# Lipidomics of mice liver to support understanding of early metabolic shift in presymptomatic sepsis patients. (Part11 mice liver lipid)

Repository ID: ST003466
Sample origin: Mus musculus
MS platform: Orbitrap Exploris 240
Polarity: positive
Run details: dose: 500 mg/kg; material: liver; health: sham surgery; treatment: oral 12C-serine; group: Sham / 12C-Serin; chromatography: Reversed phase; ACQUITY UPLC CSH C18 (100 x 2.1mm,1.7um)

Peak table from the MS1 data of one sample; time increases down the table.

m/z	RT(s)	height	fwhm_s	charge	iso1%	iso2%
575.503	369	4.5e5	3	-	-	-
747.517	369	3.9e5	7	-	-	-
308.026	369	3.8e5	5	-	-	-
212.566	369	3.5e5	6	-	-	-
222.112	369	2.6e5	6	-	-	-
891.277	370	1.1e6	7	-	-	-
864.266	370	9.7e5	5	-	-	-
764.545	370	9.1e5	7	1	74	-
911.312	370	6.4e5	7	-	-	-
371.101	370	5.9e5	5	-	-	-
866.266	370	5.7e5	5	-	-	-
445.120	370	4.8e5	6	-	-	-
268.978	370	4.4e5	6	-	-	-
922.287	370	3.4e5	3	-	-	-
877.261	370	1.3e6	7	-	-	-
718.538	370	4.5e5	10	1	69	-
285.009	370	3.5e5	5	-	-	-
426.342	371	1.6e5	12	-	-	-
700.428	372	1.8e5	4	-	-	-
350.892	373	3.2e5	22	-	-	-
760.391	373	1.9e5	4	-	-	-
288.922	374	2.7e5	10	-	-	-
564.251	374	2.1e5	6	-	-	-
626.216	374	1.5e6	6	1	61	35
616.461	374	1.5e5	5	-	-	-
582.473	375	5.9e5	6	-	-	-
520.140	375	1.6e5	4	-	-	-
723.143	375	1.1e6	7	1	69	-
751.582	375	3.8e5	8	1	49	-
777.233	375	3.5e5	8	-	-	-
468.390	375	2.2e5	30	-	-	-
354.285	375	1.6e5	5	-	-	-
744.261	376	1.4e6	7	1	57	39
597.135	376	5.2e5	5	-	-	-
707.169	376	4.9e5	6	-	-	-
758.277	376	2.4e5	4	-	-	-
685.187	377	1.6e6	7	1	67	59
595.137	377	1.2e6	7	-	-	-
596.137	377	7.9e5	5	-	-	-
360.362	377	5.1e5	176	-	-	-
708.169	377	3.8e5	6	1	63	-
810.529	377	3.7e5	7	-	-	-
583.476	377	2.9e5	5	-	-	-
792.552	377	2.7e5	8	-	-	-
482.405	377	2.5e5	29	-	-	-
924.485	377	2.4e5	7	-	-	-
794.509	377	2.1e5	3	-	-	-
245.100	377	1.7e5	6	-	-	-
411.264	377	3.5e5	8	-	-	-
225.132	377	3.1e5	5	-	-	-
868.528	377	2.4e5	7	-	-	-
496.420	377	1.7e5	26	-	-	-
729.231	377	1.5e5	4	-	-	-
387.214	377	1.5e5	7	-	-	-
725.139	378	6.3e5	7	1	56	-
890.576	378	4.6e5	7	-	-	-
801.544	378	4.5e5	7	2	131	-
790.533	378	4.1e5	5	-	-	-
862.509	378	3.7e5	7	1	59	72
835.536	378	3.7e5	5	2	86	-
238.099	378	2.3e5	29	-	-	-
851.543	378	2.2e5	6	-	-	-
598.135	378	2.2e5	5	-	-	-
996.478	378	1.8e5	9	-	-	-
227.453	378	1.6e5	6	-	-	-
735.874	378	1.5e5	7	-	-	-
872.539	379	1.2e6	6	1	42	-
966.528	379	5.9e5	6	-	-	-
934.512	379	5.7e5	8	1	57	-
805.052	379	5.3e5	5	-	-	-
889.527	379	4.6e5	5	-	-	-
840.624	379	4.6e5	6	1	79	-
864.231	379	3.9e5	5	-	-	-
410.762	379	3.8e5	7	-	-	-
902.518	379	3.3e5	7	-	-	-
856.491	379	3.1e5	7	-	-	-
913.201	379	3.0e5	5	-	-	-
1002.499	379	2.8e5	7	-	-	-
242.121	379	2.4e5	26	-	-	-
1218.830	379	2.2e5	3	-	-	-
918.483	379	2.2e5	6	-	-	-
980.581	379	2.1e5	5	-	-	-
724.516	379	2.0e5	3	-	-	-
728.233	379	1.9e5	5	-	-	-
760.464	379	1.7e5	10	-	-	-
866.523	379	1.2e6	8	1	50	-
750.507	379	1.1e6	6	1	56	-
726.529	379	9.5e5	5	1	54	-
793.560	379	4.1e5	5	2	81	-
681.472	379	3.7e5	6	-	-	-
866.228	379	2.1e5	6	-	-	-
227.175	379	2.0e5	12	-	-	-
836.200	380	8.0e5	7	1	71	61
938.532	380	6.7e5	7	1	46	49
740.547	380	4.9e5	6	1	62	-
904.590	380	4.7e5	7	1	72	-
203.081	380	3.7e5	8	-	-	-
870.033	380	2.5e5	7	2	125	-
819.171	380	1.8e5	6	-	-	-
967.531	381	2.6e5	7	-	-	-
794.410	381	2.3e5	3	-	-	-
738.376	381	1.6e5	3	-	-	-
776.232	382	1.9e5	13	-	-	-
736.490	383	3.6e5	7	1	49	-
857.589	384	2.2e5	12	-	-	-
450.431	385	2.7e5	6	1	35	-
522.150	386	2.3e5	6	1	47	-
560.903	386	1.5e5	7	-	-	-
761.201	387	1.5e5	7	-	-	-
626.216	387	9.5e5	9	1	57	38
760.200	388	1.6e5	7	-	-	-
786.503	389	7.7e5	7	1	52	-
854.566	390	3.1e5	11	-	-	-
808.486	390	2.4e5	7	1	37	-
728.140	390	2.3e5	6	-	-	-
870.458	390	2.0e5	6	1	48	-
848.473	390	1.9e5	3	-	-	-
802.472	390	1.6e5	9	-	-	-
758.276	391	8.8e5	7	1	70	57
716.229	391	7.2e5	5	1	68	44
760.493	391	2.9e5	8	1	60	-
804.488	391	1.6e5	10	-	-	-
579.106	392	3.9e5	7	1	50	-
565.073	392	1.7e5	6	-	-	-
685.187	393	1.2e6	6	1	63	48
728.230	393	8.1e5	5	1	63	-
651.145	393	4.3e5	7	1	65	63
779.904	393	2.2e5	6	-	-	-
514.395	393	1.5e5	18	-	-	-
563.074	393	3.9e5	7	-	-	-
840.507	393	3.3e5	6	-	-	-
828.552	393	2.5e5	5	-	-	-
283.175	393	2.1e5	12	-	-	-
855.572	393	1.6e5	7	-	-	-
804.085	393	1.6e5	8	-	-	-
777.571	394	2.1e5	12	-	-	-
376.395	394	1.9e5	4	-	-	-
814.537	394	7.6e5	10	1	55	-
792.574	394	2.7e5	8	-	-	-
612.163	394	2.0e5	3	-	-	-
771.571	394	1.6e5	4	-	-	-
759.589	395	1.8e6	6	1	61	17
570.547	395	1.3e6	5	1	33	-
742.562	395	7.6e5	5	1	41	-
882.600	395	6.4e5	7	-	-	-
798.528	395	5.4e5	5	1	45	-
914.198	395	2.4e5	6	-	-	-
386.378	395	2.4e5	6	-	-	-
452.394	395	2.0e5	10	-	-	-
587.367	395	1.9e5	6	-	-	-
388.254	395	1.7e5	21	-	-	-
397.754	396	4.5e5	5	-	-	-
816.589	396	2.7e5	8	-	-	-
556.442	396	2.7e5	12	-	-	-
338.342	396	2.4e5	8	-	-	-
787.075	396	1.6e5	7	-	-	-
718.584	396	1.6e5	5	-	-	-
391.754	396	4.4e5	5	-	-	-
331.248	396	4.2e5	7	-	-	-
722.513	396	3.6e5	5	-	-	-
824.541	396	3.3e5	5	-	-	-
816.548	396	3.0e5	10	-	-	-
788.521	397	7.5e5	7	1	38	-
762.507	397	6.6e5	7	1	38	-
883.602	397	4.1e5	5	-	-	-
214.918	397	3.5e5	7	-	-	-
819.574	397	2.9e5	4	-	-	-
232.928	397	2.2e5	8	-	-	-
410.761	397	1.9e5	5	-	-	-
623.503	397	1.9e5	5	-	-	-
662.497	397	1.6e5	8	-	-	-
371.241	398	6.6e5	10	-	-	-
401.738	398	5.2e5	4	2	62	-
842.593	398	4.2e5	5	-	-	-
502.293	398	3.2e5	6	-	-	-
394.316	398	1.6e5	8	-	-	-
728.525	398	1.6e5	8	-	-	-
766.574	398	5.2e5	5	1	59	-
730.537	398	4.8e5	7	-	-	-
716.515	398	3.6e5	8	-	-	-
659.991	398	2.0e5	3	-	-	-
978.763	398	2.0e5	9	-	-	-
616.463	398	1.6e5	17	-	-	-
768.553	399	1.3e6	7	1	43	-
858.600	399	1.2e6	9	1	54	-
371.264	399	1.1e6	4	2	39	-
820.585	399	5.4e5	7	1	64	-
904.591	399	4.4e5	5	-	-	-
962.529	402	1.1e6	3	-	-	-
928.592	402	1.6e6	10	-	-	-
958.511	402	8.3e5	3	-	-	-
891.524	403	1.5e6	12	-	-	-
860.037	404	1.2e6	5	-	-	-
715.510	404	1.6e6	13	-	-	-
819.063	405	1.4e6	9	-	-	-
1270.818	406	1.7e6	7	-	-	-
227.450	406	1.5e6	8	-	-	-
859.537	406	1.5e6	10	1	80	-
201.639	407	1.6e6	8	-	-	-
827.548	407	1.2e6	5	-	-	-
1232.834	408	1.6e6	8	-	-	-
1262.314	408	1.5e6	8	1	94	-
827.050	409	1.5e6	3	-	-	-
990.525	410	9.0e5	5	-	-	-
886.513	410	1.1e6	7	-	-	-
850.250	410	6.7e5	3	1	73	-
958.510	411	6.3e5	5	-	-	-
841.559	412	4.9e5	9	-	-	-
224.128	412	1.0e6	25	-	-	-
820.585	412	5.3e5	8	1	52	-
914.530	412	4.3e5	10	-	-	-
773.577	412	3.7e5	3	-	-	-
728.522	413	6.0e5	9	1	55	-
238.099	413	2.3e5	19	-	-	-
1267.842	414	2.1e5	5	-	-	-
239.149	414	2.1e5	16	-	-	-
839.053	415	5.4e5	5	-	-	-
831.067	415	3.0e5	4	-	-	-
222.113	415	2.6e5	17	-	-	-
702.213	416	2.6e5	5	-	-	-
361.365	416	1.5e5	5	-	-	-
984.525	417	5.1e5	11	1	59	-
435.770	417	5.0e5	10	-	-	-
526.431	417	2.8e5	18	-	-	-
792.090	417	2.5e5	9	-	-	-
501.250	417	2.4e5	6	-	-	-
228.105	417	2.3e5	10	-	-	-
614.482	417	1.9e5	6	-	-	-
300.145	417	4.2e5	22	-	-	-
842.563	417	4.2e5	6	-	-	-
918.542	417	3.7e5	7	-	-	-
1281.344	417	3.3e5	3	-	-	-
760.629	417	3.3e5	9	-	-	-
1017.545	417	3.1e5	9	-	-	-
1052.514	417	2.5e5	9	-	-	-
730.532	417	1.7e5	4	-	-	-
912.524	418	5.3e5	11	-	-	-
989.551	418	4.7e5	9	-	-	-
795.574	418	4.1e5	9	-	-	-
208.143	418	2.1e5	9	-	-	-
225.131	418	2.0e5	7	-	-	-
920.557	418	1.9e5	8	-	-	-
790.538	419	1.0e6	8	1	46	-
922.556	419	9.0e5	9	1	48	-
855.069	419	6.2e5	5	-	-	-
939.543	419	4.8e5	8	1	43	-
874.491	419	4.7e5	7	1	42	-
208.149	419	3.7e5	9	-	-	-
436.271	419	3.6e5	7	2	42	-
953.536	419	2.7e5	5	-	-	-
208.400	419	2.2e5	7	-	-	-
880.507	419	2.0e5	5	-	-	-
938.533	419	1.8e5	4	-	-	-
851.560	419	5.1e5	7	2	100	-
1293.855	419	3.4e5	3	-	-	-
843.572	419	3.4e5	7	2	118	-
885.551	419	2.9e5	6	2	112	-
236.168	419	2.2e5	11	-	-	-
901.561	419	2.1e5	5	-	-	-
737.641	419	1.9e5	7	-	-	-
424.363	419	1.9e5	13	-	-	-
915.530	419	1.7e5	6	-	-	-
988.549	420	5.8e5	9	-	-	-
1016.541	420	4.1e5	11	-	-	-
1066.522	420	2.8e5	8	-	-	-
855.517	420	2.4e5	5	-	-	-
952.535	420	2.3e5	9	-	-	-
805.557	420	1.9e5	8	-	-	-
716.519	420	1.7e5	8	-	-	-
476.306	420	1.5e5	7	-	-	-
916.537	421	1.1e6	9	1	55	-
792.592	421	7.0e5	6	1	60	-
890.638	421	5.5e5	8	1	61	-
974.515	421	3.0e5	7	1	49	-
556.442	421	2.6e5	11	-	-	-
896.475	421	2.5e5	5	-	-	-
528.410	421	1.6e5	12	-	-	-
752.522	421	9.6e5	7	1	49	-
858.527	421	6.6e5	9	-	-	-
371.240	421	4.7e5	18	-	-	-
852.250	421	3.6e5	12	-	-	-
833.454	421	3.0e5	3	-	-	-
906.508	421	2.9e5	7	-	-	-
512.415	421	1.9e5	18	-	-	-
484.384	421	1.9e5	11	-	-	-
500.749	421	1.7e5	4	-	-	-
208.394	421	1.5e5	7	-	-	-
714.507	422	6.5e5	8	1	41	-
331.248	422	2.2e5	12	-	-	-
686.218	422	2.0e5	7	-	-	-
777.233	422	1.7e5	9	-	-	-
361.366	422	1.5e5	9	-	-	-
232.928	422	1.5e5	16	-	-	-
804.491	423	1.4e5	4	-	-	-
776.233	423	1.6e5	10	-	-	-
245.099	423	1.6e5	9	-	-	-
662.232	424	2.0e5	3	-	-	-
702.507	424	1.7e5	7	-	-	-
214.918	425	2.4e5	18	-	-	-
350.892	427	2.2e5	16	-	-	-
816.505	427	4.2e5	6	-	-	-
884.493	427	2.4e5	6	1	51	-
848.518	428	1.5e5	8	-	-	-
772.292	429	1.4e6	5	1	69	51
732.621	429	3.5e5	6	-	-	-
800.323	429	3.1e5	5	1	79	61
282.905	429	2.7e5	14	-	-	-
288.922	429	2.1e5	17	-	-	-
785.286	429	1.5e5	3	-	-	-
667.175	429	2.9e5	5	-	-	-
790.247	429	2.5e5	4	-	-	-
786.309	429	2.4e5	5	1	56	-
258.098	429	1.9e5	16	-	-	-
572.437	429	1.6e5	13	-	-	-
760.199	430	2.9e5	5	-	-	-
510.488	430	2.3e5	3	-	-	-
492.478	430	1.6e5	3	-	-	-
770.511	431	1.2e6	4	1	37	-
360.362	431	4.9e5	21	-	-	-
532.470	431	2.6e5	3	-	-	-
817.508	431	2.5e5	6	-	-	-
823.530	431	3.5e5	3	-	-	-
925.513	432	1.0e6	4	-	-	-
1183.801	434	1.6e6	11	-	-	-
740.522	434	1.5e6	6	-	-	-
1192.829	434	1.2e6	8	-	-	-
1184.319	436	1.3e6	6	-	-	-
227.449	436	1.5e6	8	-	-	-
410.761	436	1.4e6	10	-	-	-
1183.299	438	1.7e6	9	-	-	-
805.051	438	1.5e6	8	-	-	-
796.584	439	1.6e6	8	-	-	-
788.514	441	7.5e5	5	-	-	-
818.569	442	1.7e6	6	-	-	-
866.524	442	1.5e6	7	-	-	-
748.527	442	9.1e5	5	-	-	-
817.558	443	9.8e5	5	2	77	-
807.071	444	8.2e5	5	-	-	-
815.052	444	7.4e5	4	-	-	-
388.394	445	1.1e6	10	-	-	-
848.545	445	1.3e6	8	-	-	-
898.554	445	7.9e5	5	1	59	-
888.525	445	4.8e5	4	-	-	-
915.541	446	3.7e5	4	-	-	-
750.537	446	3.3e5	3	-	-	-
882.259	447	7.8e5	3	-	-	-
893.541	447	1.0e6	5	-	-	-
828.554	447	6.5e5	8	-	-	-
849.543	447	5.7e5	5	-	-	-
764.198	447	4.0e5	3	-	-	-
224.128	448	8.6e5	8	-	-	-
892.538	448	8.5e5	7	-	-	-
863.625	448	7.2e5	3	-	-	-
578.522	448	5.2e5	3	-	-	-
880.261	449	9.8e5	3	1	72	-
577.519	450	1.1e6	5	-	-	-
798.529	450	1.0e6	3	-	-	-
202.149	450	9.6e5	6	-	-	-
791.578	455	1.3e6	5	-	-	-
1191.321	459	1.3e6	6	-	-	-
1182.332	460	1.6e6	6	2	177	-
690.509	460	1.4e6	8	-	-	-
1161.850	461	9.1e5	4	-	-	-
1190.321	461	8.7e5	3	-	-	-
914.528	461	9.9e5	5	-	-	-
733.560	461	7.7e5	4	-	-	-
942.529	462	7.3e5	4	-	-	-
779.229	462	6.2e5	3	-	-	-
791.055	463	8.5e5	6	-	-	-
1195.336	463	8.1e5	5	2	133	-
1209.347	463	5.8e5	6	-	-	-
794.061	463	1.2e6	7	-	-	-
804.555	463	1.1e6	17	-	-	-
783.070	463	8.3e5	6	-	-	-
816.591	463	5.2e5	11	-	-	-
940.544	464	7.4e5	8	-	-	-
1208.844	464	7.2e5	5	-	-	-
526.432	464	3.1e5	7	-	-	-
821.546	464	3.1e5	9	-	-	-
868.538	465	1.4e6	9	1	41	-
968.541	465	6.5e5	14	-	-	-
825.547	465	5.4e5	5	-	-	-
1174.857	465	4.2e5	7	-	-	-
875.559	466	6.8e5	13	-	-	-
411.770	466	8.2e5	5	-	-	-
788.545	466	5.8e5	6	-	-	-
796.079	467	1.0e6	9	-	-	-
842.567	467	8.6e5	9	-	-	-
817.555	467	7.3e5	8	-	-	-
717.588	467	5.4e5	7	-	-	-
857.673	467	5.0e5	3	-	-	-
874.558	468	1.1e6	8	-	-	-
1221.857	468	7.4e5	4	-	-	-
872.554	468	5.6e5	12	-	-	-
820.533	468	5.0e5	12	-	-	-
936.526	468	4.3e5	5	-	-	-
371.101	468	3.0e5	3	-	-	-
782.029	468	1.3e6	7	-	-	-
807.067	468	1.2e6	9	-	-	-
803.555	468	8.8e5	13	2	78	-
